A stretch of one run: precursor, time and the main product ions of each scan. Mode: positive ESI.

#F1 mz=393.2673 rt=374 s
85.0308 | 111
95.0884 | 77
107.0901 | 93
125.0956 | 72
149.0988 | 77
161.1329 | 51
165.0938 | 72
227.0633 | 71
261.1022 | 65
355.2244 | 174
373.2335 | 248
374.2350 | 82
391.2197 | 124
391.2505 | 298
393.2662 | 999

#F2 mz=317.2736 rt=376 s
81.0730 | 33
83.0883 | 25
93.0721 | 33
95.0872 | 70
97.1039 | 29
105.0357 | 360
106.0378 | 42
107.0899 | 21
109.1036 | 83
119.0889 | 27
121.1040 | 23
123.1197 | 20
133.1032 | 26
141.1314 | 34
147.1180 | 33
149.0626 | 999
150.0666 | 107
155.1480 | 24

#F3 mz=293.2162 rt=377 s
81.0363 | 75
91.0569 | 54
93.0720 | 43
95.0513 | 235
95.0886 | 45
107.0513 | 33
119.0867 | 28
121.0662 | 70
131.0883 | 39
145.1043 | 36
149.0989 | 55
151.1149 | 906
152.1187 | 65
159.1211 | 37
165.1306 | 107
177.1307 | 48
275.2054 | 35
293.2162 | 999

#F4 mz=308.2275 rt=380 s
79.0565 | 32
95.0878 | 30
97.1041 | 37
99.0839 | 28
107.0874 | 43
122.0627 | 59
125.0983 | 53
138.1308 | 59
164.1102 | 999
165.1126 | 65
178.1259 | 61
192.1417 | 827
193.1444 | 94
262.2232 | 93
288.2019 | 35
290.2177 | 183
291.2195 | 32
293.2156 | 257

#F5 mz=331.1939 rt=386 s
95.0852 | 25
105.0360 | 260
119.0539 | 33
135.1157 | 33
139.0805 | 35
149.0620 | 999
150.0663 | 180
156.1439 | 32
163.0756 | 41
193.1362 | 29
217.0782 | 36
247.0911 | 53
329.1791 | 32
331.1944 | 191

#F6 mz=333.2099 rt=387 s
93.0734 | 27
95.0877 | 26
97.0692 | 21
105.0352 | 307
123.1188 | 25
131.0887 | 22
137.0990 | 27
149.0625 | 999
150.0658 | 129
197.0156 | 21
331.1920 | 125
333.2100 | 184

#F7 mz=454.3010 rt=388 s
98.9864 | 26
155.0135 | 44
239.2419 | 32
282.2845 | 157
283.2885 | 24
313.2798 | 999
314.2828 | 201
315.2857 | 29

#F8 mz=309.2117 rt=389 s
79.0577 | 31
81.0734 | 31
93.0725 | 31
107.0885 | 44
109.1047 | 23
135.0839 | 38
151.1167 | 39
165.0941 | 999
165.1307 | 29
166.0976 | 84
177.1303 | 36
179.1106 | 102
181.1257 | 23
193.1271 | 133
245.1957 | 40
263.2030 | 25
291.2001 | 37
291.2875 | 22

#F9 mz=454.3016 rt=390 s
95.0875 | 30
98.9868 | 21
155.0141 | 39
239.2421 | 21
282.2842 | 154
283.2870 | 39
313.2798 | 999
314.2838 | 217

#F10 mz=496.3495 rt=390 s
86.0991 | 33
104.1095 | 209
125.0026 | 58
184.0771 | 999
185.0802 | 63
258.1145 | 31
313.2803 | 66
478.3401 | 46
496.3497 | 234

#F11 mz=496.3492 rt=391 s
86.0990 | 52
104.1096 | 237
125.0025 | 69
184.0771 | 999
185.0804 | 66
258.1155 | 30
313.2798 | 51
478.3389 | 37
496.3495 | 175

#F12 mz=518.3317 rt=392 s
86.0984 | 50
104.1092 | 440
105.1134 | 36
125.1003 | 26
146.9851 | 165
149.0637 | 31
184.0762 | 99
216.9804 | 38
313.2816 | 231
314.2818 | 31
459.2571 | 999
460.2595 | 243
461.2641 | 35
478.3396 | 64
515.3173 | 43
515.3711 | 28
516.3281 | 27
518.3315 | 179

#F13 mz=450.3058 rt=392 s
155.0117 | 58
184.0748 | 83
278.2895 | 999
279.2911 | 170
282.2815 | 55
296.2998 | 292
297.3046 | 51
313.2788 | 264
353.2096 | 41
366.2675 | 51
405.1761 | 45
432.2916 | 70
447.2441 | 49
447.2787 | 52
447.3043 | 66
448.2552 | 57
448.2918 | 49
450.3050 | 134

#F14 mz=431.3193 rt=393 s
83.0876 | 77
97.1037 | 90
106.0525 | 441
109.1048 | 77
116.0376 | 154
121.1037 | 57
145.0643 | 999
149.1358 | 77
163.0745 | 166
184.0774 | 60
233.2318 | 170
251.2421 | 231
280.2689 | 312
281.2744 | 77
298.2825 | 134
326.2773 | 80
395.2990 | 74
413.3073 | 66

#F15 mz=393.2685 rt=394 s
79.0554 | 30
127.1140 | 34
166.1281 | 116
175.1530 | 38
181.1007 | 46
195.1146 | 30
224.2082 | 115
249.1511 | 37
263.0818 | 41
291.2828 | 39
309.1787 | 43
327.1891 | 40
345.2007 | 59
353.2042 | 40
371.2188 | 30
377.3242 | 116
391.2504 | 142
393.2688 | 999

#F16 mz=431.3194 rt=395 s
83.0878 | 53
97.1034 | 84
106.0522 | 534
116.0368 | 200
121.1041 | 50
145.0639 | 999
146.0670 | 54
149.1359 | 56
163.0741 | 221
163.1516 | 49
233.2305 | 139
251.2420 | 168
280.2684 | 337
281.2714 | 77
298.2803 | 139
326.2747 | 104
395.2975 | 64
413.3098 | 65

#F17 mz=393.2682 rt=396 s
81.0741 | 49
89.0607 | 40
95.0885 | 56
105.0337 | 44
105.0728 | 57
107.0880 | 64
133.0898 | 62
145.0663 | 62
166.1266 | 47
181.0996 | 50
291.2829 | 50
333.1523 | 65
335.1770 | 41
377.3259 | 111
379.3281 | 55
391.2095 | 48
391.2497 | 162
393.2682 | 999

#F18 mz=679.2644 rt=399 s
335.2249 | 117
336.2312 | 33
337.1109 | 999
337.2380 | 26
338.1147 | 184
339.1162 | 25
365.1425 | 689
366.1468 | 148
367.1475 | 26
676.4214 | 22
677.3983 | 30
677.4344 | 31

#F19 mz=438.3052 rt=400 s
89.0616 | 52
111.0448 | 33
149.0605 | 34
149.0971 | 33
155.0128 | 67
155.0735 | 194
156.0757 | 43
157.0880 | 69
163.1366 | 36
266.2895 | 999
267.2934 | 218
284.2994 | 161
285.3069 | 37
364.2665 | 96
420.2971 | 78
435.2747 | 34
436.2921 | 45
438.3069 | 119

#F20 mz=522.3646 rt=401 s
86.0986 | 27
104.1098 | 219
125.0021 | 54
184.0767 | 999
185.0804 | 63
258.1134 | 34
339.2967 | 47
504.3558 | 41
522.3650 | 200

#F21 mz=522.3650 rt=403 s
86.0989 | 38
104.1093 | 230
125.0034 | 55
184.0769 | 999
185.0802 | 64
258.1142 | 37
339.2957 | 70
504.3543 | 44
522.3646 | 209

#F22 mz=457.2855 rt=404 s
95.0886 | 49
97.1039 | 40
109.1040 | 45
125.0975 | 57
133.1036 | 46
149.0975 | 42
161.1360 | 47
163.0784 | 38
189.1171 | 50
313.2764 | 39
371.2102 | 53
416.3556 | 38
454.1987 | 98
454.3439 | 49
455.2018 | 40
455.3026 | 48
455.3553 | 51
457.2851 | 999

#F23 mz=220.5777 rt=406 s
56.9688 | 44
77.0397 | 57
95.0515 | 191
105.0367 | 999
106.0407 | 74
132.9759 | 44
150.9873 | 264
151.9890 | 45
153.9901 | 37
160.9954 | 143
163.0815 | 34
169.0006 | 105
179.0058 | 311
197.0154 | 587
198.0214 | 57
212.9885 | 62
215.0270 | 958
216.0308 | 83

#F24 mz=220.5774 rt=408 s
77.0412 | 88
95.0515 | 179
105.0367 | 999
106.0423 | 62
117.0038 | 43
150.9887 | 194
160.9960 | 92
168.9991 | 81
179.0049 | 373
197.0170 | 527
211.0373 | 31
215.0274 | 867
216.0332 | 65

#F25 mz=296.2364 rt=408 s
79.0573 | 252
81.0361 | 731
81.0728 | 508
91.0568 | 293
93.0722 | 331
95.0520 | 498
95.0881 | 240
105.0725 | 326
107.0879 | 360
109.0679 | 209
109.1038 | 224
119.0888 | 220
133.1038 | 390
147.1199 | 246
151.1149 | 999
165.1310 | 721
249.2267 | 185
277.2213 | 373

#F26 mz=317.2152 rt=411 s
95.0863 | 22
105.0363 | 419
106.0397 | 54
149.0627 | 999
150.0669 | 106
151.0687 | 21
317.2145 | 22

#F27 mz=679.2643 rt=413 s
133.0886 | 29
337.1110 | 306
337.2111 | 36
338.1143 | 67
365.1430 | 999
366.1466 | 226
367.1475 | 36
677.4578 | 46

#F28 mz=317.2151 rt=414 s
105.0360 | 367
106.0399 | 47
149.0630 | 999
150.0653 | 98
271.1283 | 21
317.2156 | 76

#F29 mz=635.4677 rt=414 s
89.0622 | 32
133.0885 | 61
177.1166 | 39
247.2100 | 28
319.2015 | 153
320.2063 | 38
335.2287 | 31
337.1113 | 95
337.2120 | 999
338.1172 | 45
338.2154 | 189
339.2159 | 32
355.2221 | 388
356.2247 | 79
365.1458 | 34
373.2334 | 131
451.2368 | 27
633.4288 | 129

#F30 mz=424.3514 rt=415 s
85.0315 | 315
95.0875 | 84
107.0887 | 70
109.1055 | 90
121.0704 | 61
135.1224 | 93
144.1052 | 72
180.9982 | 85
319.2039 | 150
337.2122 | 999
338.2156 | 260
355.2211 | 316
356.2249 | 90
401.1764 | 62
419.1924 | 60
421.2755 | 94
421.7764 | 111
424.3508 | 601

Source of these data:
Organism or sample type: Homo sapiens
Instrument: maXis
Preparation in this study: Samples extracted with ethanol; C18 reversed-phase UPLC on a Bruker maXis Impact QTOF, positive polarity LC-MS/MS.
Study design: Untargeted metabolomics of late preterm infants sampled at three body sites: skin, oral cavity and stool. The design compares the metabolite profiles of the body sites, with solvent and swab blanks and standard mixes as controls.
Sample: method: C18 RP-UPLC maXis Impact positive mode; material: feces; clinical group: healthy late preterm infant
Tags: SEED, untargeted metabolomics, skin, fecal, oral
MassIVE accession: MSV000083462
